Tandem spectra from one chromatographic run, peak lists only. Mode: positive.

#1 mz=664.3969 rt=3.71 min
116.0737 14
127.0589 12
129.1023 55
136.0754 33
143.1145 19
152.0587 12
184.0740 12
185.0910 12
201.1241 15
212.1003 27
213.0811 12
262.1421 14
268.1312 20
270.1792 12
315.1649 14
326.1654 17
329.1803 15
392.2118 16
540.0095 12
622.0263 100
623.0316 12
664.3902 13

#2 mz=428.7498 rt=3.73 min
110.0708 35
120.0838 16
129.1017 100
136.0636 15
156.0734 20
157.1326 28
158.0904 13
175.1175 36
195.1113 20
197.1314 16
200.1404 17
201.1232 23
214.1545 13
215.1387 14
240.1361 20
242.1540 22
242.1857 21
286.1463 13
304.1595 22
336.1816 24
353.2138 16
371.2342 16

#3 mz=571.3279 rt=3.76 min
102.0578 27
110.0722 65
120.0820 40
129.1028 100
136.0770 45
158.1002 28
169.1357 26
171.1158 25
175.1198 24
183.0809 25
183.1482 41
185.0530 26
187.0676 28
201.1223 35
215.1442 24
240.1385 26
251.1088 24
288.1442 24
300.1553 29
342.2368 45
500.2964 29
569.3185 59

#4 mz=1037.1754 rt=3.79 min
133.0625 23
187.1071 12
226.1163 12
227.0632 30
245.0790 12
257.1174 16
288.1164 24
316.1129 54
317.1116 13
387.1488 100
388.1628 14
389.1479 16
485.2870 14
486.2109 28
622.0380 19
796.4120 12
971.4760 13
982.0120 12
985.0167 13
1022.9054 15
1034.6276 15
1037.1825 13

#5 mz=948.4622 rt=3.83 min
133.0602 9
143.1174 6
169.0966 9
171.1134 7
187.0703 8
215.1030 7
217.0805 9
227.0657 41
240.1321 6
245.0753 30
258.1100 11
288.1186 22
301.1496 14
304.1116 6
316.1137 100
317.1153 19
369.1400 5
387.1497 79
388.1512 15
486.2183 9
502.1765 7
814.3749 6

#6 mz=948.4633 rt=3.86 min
129.1020 6
133.0599 6
143.1172 8
169.0965 6
171.1128 6
187.0720 8
189.0864 8
217.0819 8
227.0657 40
245.0752 23
258.1056 9
286.1034 13
288.1172 34
301.1493 11
316.1127 100
317.1146 20
357.1743 7
387.1492 55
388.1530 10
486.2167 6
814.3771 6
948.4569 7

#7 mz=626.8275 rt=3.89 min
110.0714 16
129.1013 19
130.1081 10
136.0753 18
181.0942 8
197.1268 8
213.1212 9
237.1219 21
238.1272 8
244.1263 8
258.1385 9
265.1165 11
283.1151 7
334.1403 8
352.1497 10
415.9734 8
423.2342 7
470.2310 9
542.0081 15
623.0316 33
624.0316 100
625.0301 16

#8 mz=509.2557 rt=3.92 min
120.0791 25
127.0850 18
129.1012 100
136.0758 44
141.1037 29
155.0820 17
167.0946 18
181.0587 18
185.0956 23
197.1291 17
212.1490 15
213.0862 18
219.0773 19
219.1335 19
226.1191 21
226.1496 17
230.1485 25
252.1773 15
277.1139 15
324.1961 27
343.1969 18
498.3349 26

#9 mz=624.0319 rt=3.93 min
477.9879 5
540.0045 11
622.0292 100

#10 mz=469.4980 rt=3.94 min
110.0710 73
120.0807 81
129.1018 26
141.1007 24
147.1093 15
166.0600 21
169.0977 28
173.1280 15
201.1246 15
209.1023 38
223.1559 22
226.1533 14
249.1202 22
251.1490 19
252.1428 15
260.1106 13
262.1315 24
280.1396 100
281.1364 22
298.1399 14
308.1670 19
393.2226 26

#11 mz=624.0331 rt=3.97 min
477.9883 4
540.0048 13
558.0146 4
622.0293 100

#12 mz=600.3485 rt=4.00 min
120.0805 74
129.1012 100
136.0739 26
140.0694 28
155.0798 26
159.0941 25
171.1105 47
173.1256 32
184.1040 24
185.0878 24
187.1067 23
200.1369 27
201.1265 29
203.1041 30
212.1015 33
215.1364 31
227.0993 27
228.1368 36
235.1040 39
327.1964 27
355.1906 23
432.2495 24

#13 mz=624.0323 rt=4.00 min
477.9881 5
540.0044 11
558.0154 4
622.0293 100

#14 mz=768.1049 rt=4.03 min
102.0532 27
129.1012 46
155.0821 37
156.0763 25
159.0794 30
169.0976 48
169.1325 26
173.1253 29
183.1483 28
187.1428 33
201.0841 24
201.1280 24
216.0981 34
226.0824 44
227.1048 35
256.1263 24
258.1051 33
261.1257 100
265.1765 24
298.1394 37
345.1520 25
390.7071 24

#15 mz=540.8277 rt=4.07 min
110.0699 42
112.0843 18
129.0659 19
129.1022 100
130.0485 26
136.0742 29
147.0745 48
157.0986 64
159.0926 25
183.1485 33
187.0717 23
200.1029 21
201.1221 21
211.1425 46
227.1035 17
237.1346 19
246.1446 20
253.1668 29
255.1445 18
310.2135 22
381.2226 17
471.2849 18

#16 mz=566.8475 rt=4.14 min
120.0812 35
129.1012 100
136.0751 45
143.0812 26
147.1142 18
169.1329 75
173.1283 21
175.1186 30
183.1475 36
201.0878 18
201.1247 22
211.1410 26
217.1378 82
245.1318 35
267.1140 36
271.1744 32
292.1627 47
391.2346 19
481.3103 21
498.3369 82
499.3394 28
566.8521 18

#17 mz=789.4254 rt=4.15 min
120.0815 2
129.1034 2
158.0910 3
175.1183 10
176.1190 2
183.1119 3
201.1214 2
229.1287 3
246.1567 2
282.1576 2
287.1395 7
300.1657 4
356.1623 8
357.1662 3
374.1730 6
455.2287 9
456.2364 3
473.2408 4
544.2758 3
771.4086 2
786.4080 2
789.4265 100

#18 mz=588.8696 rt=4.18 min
110.0714 23
129.1010 32
130.0857 26
136.0773 17
147.1124 38
167.1143 22
169.1324 100
183.1484 29
197.1277 78
211.1432 39
260.1952 38
294.1790 26
304.6727 23
325.1837 75
422.2371 28
424.2530 18
470.3327 34
511.2846 21
539.3351 89
539.8376 61
540.3397 31
557.3599 20

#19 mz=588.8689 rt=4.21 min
110.0695 32
129.1009 56
130.0849 27
147.0782 19
147.1143 34
159.0890 19
169.1328 100
183.1107 22
183.1492 30
185.0904 19
197.1276 49
201.1230 28
211.1429 24
260.1944 26
294.1817 29
296.1848 21
325.1852 45
424.2545 23
470.3297 23
539.3341 88
539.8353 34
557.3627 26

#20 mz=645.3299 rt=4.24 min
110.0691 63
120.0791 87
129.0984 82
131.0796 67
155.0800 73
158.0917 46
169.1273 52
173.1235 74
175.1140 51
181.0983 39
186.1210 38
197.1235 38
201.1183 37
214.1441 36
217.1290 100
242.1060 77
347.1583 47
361.1787 53
387.1923 39
432.2207 70
460.2085 82
521.2545 45

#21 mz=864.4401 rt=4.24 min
110.0665 18
129.0984 31
130.0468 14
136.0742 13
173.0868 17
173.1241 100
183.1085 23
183.1451 23
201.1193 94
211.1375 15
243.1043 25
249.0885 15
272.1541 58
273.1576 18
276.1103 14
325.1819 16
342.2032 18
347.1848 21
373.2022 17
399.2424 14
453.2372 15
552.3013 16

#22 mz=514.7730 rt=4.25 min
110.0689 66
112.0837 31
120.0789 52
129.0992 100
130.1053 33
136.0733 33
159.0863 65
169.0919 31
173.0492 37
173.1214 28
175.1133 35
187.1019 81
191.0751 34
197.1156 28
199.1768 47
213.0819 34
215.0960 54
226.1481 92
227.1080 35
235.1130 30
284.1176 49
324.1432 34

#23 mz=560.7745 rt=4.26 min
102.0532 31
120.0785 100
129.0992 13
132.0992 49
157.1306 18
201.1190 13
203.1348 46
217.1318 12
225.1626 10
226.1132 11
229.1154 12
250.1229 12
251.1096 15
268.1342 42
269.1371 10
277.1142 15
285.1620 27
381.1906 16
441.2844 11
496.2392 19
513.2667 74
514.2668 21

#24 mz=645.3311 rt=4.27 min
120.0768 59
129.0990 100
136.0715 30
141.0625 28
155.0797 34
169.0940 31
169.1284 58
185.0877 31
187.1043 34
201.1194 45
212.0980 39
215.0995 31
217.1288 93
225.0938 29
226.1533 33
242.1116 41
245.1227 34
284.1253 29
361.1734 60
415.1883 39
460.2073 31
573.3088 33

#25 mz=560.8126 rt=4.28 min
102.0593 28
110.0772 18
120.0860 100
129.1085 31
132.1078 32
136.0814 30
155.0863 18
157.1413 22
187.1152 19
187.1502 15
197.1403 16
201.1328 17
203.1492 66
209.1023 19
226.1697 18
251.1236 21
268.1550 37
277.1322 17
285.1812 22
364.2142 16
496.2814 14
513.3018 46

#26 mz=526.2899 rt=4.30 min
110.0759 100
115.0917 29
120.0873 100
129.1096 43
136.0813 63
141.1113 25
143.0885 24
147.1180 23
155.0891 36
157.0638 23
159.0995 36
167.0893 22
169.1058 35
173.1339 23
185.1010 55
187.1132 23
201.1320 50
213.0956 28
226.1687 30
285.2090 26
305.1737 21
343.7168 21

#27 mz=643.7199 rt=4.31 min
102.0654 38
110.0824 29
114.0655 28
120.0918 19
129.1159 64
136.0885 24
155.0967 20
166.1015 18
171.0939 16
173.1092 14
187.1592 13
194.1488 13
199.0899 14
212.1224 14
219.1023 26
227.0887 16
230.1721 25
243.1218 31
245.1024 24
263.1644 100
264.1703 19
358.1553 22

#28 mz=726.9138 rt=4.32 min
129.1147 100
130.1169 18
136.0880 30
175.1383 27
183.1692 20
195.1298 28
200.1592 41
201.1062 20
201.1454 20
212.1624 29
215.1605 26
219.0959 17
226.1414 31
226.1767 19
228.1548 29
244.1544 19
258.1737 18
308.2241 17
325.2236 25
412.2599 19
415.2062 27
722.9222 18

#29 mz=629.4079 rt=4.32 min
110.0821 100
129.1149 92
136.0899 33
141.1148 33
157.1125 31
159.1058 29
173.1446 35
183.1708 29
186.1422 26
201.1407 34
213.1112 38
217.1017 26
226.1418 26
226.1782 59
230.1371 34
233.1486 39
243.1568 26
261.1521 36
278.1446 27
333.1993 27
372.2565 34
373.2618 31

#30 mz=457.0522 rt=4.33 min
98.0733 25
110.0829 100
120.0931 43
127.0980 29
129.1152 60
130.1010 37
143.0956 94
147.1265 41
155.0958 35
173.1458 33
178.1500 27
185.1097 42
191.1039 49
213.1085 67
223.1799 34
235.1329 53
251.1746 67
252.1771 27
263.1310 28
283.2078 42
382.2828 29
411.3126 22

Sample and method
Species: Homo sapiens
Mass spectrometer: maXis
Method: aqueous extract, maXis
Material: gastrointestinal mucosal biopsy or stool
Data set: Human dataset
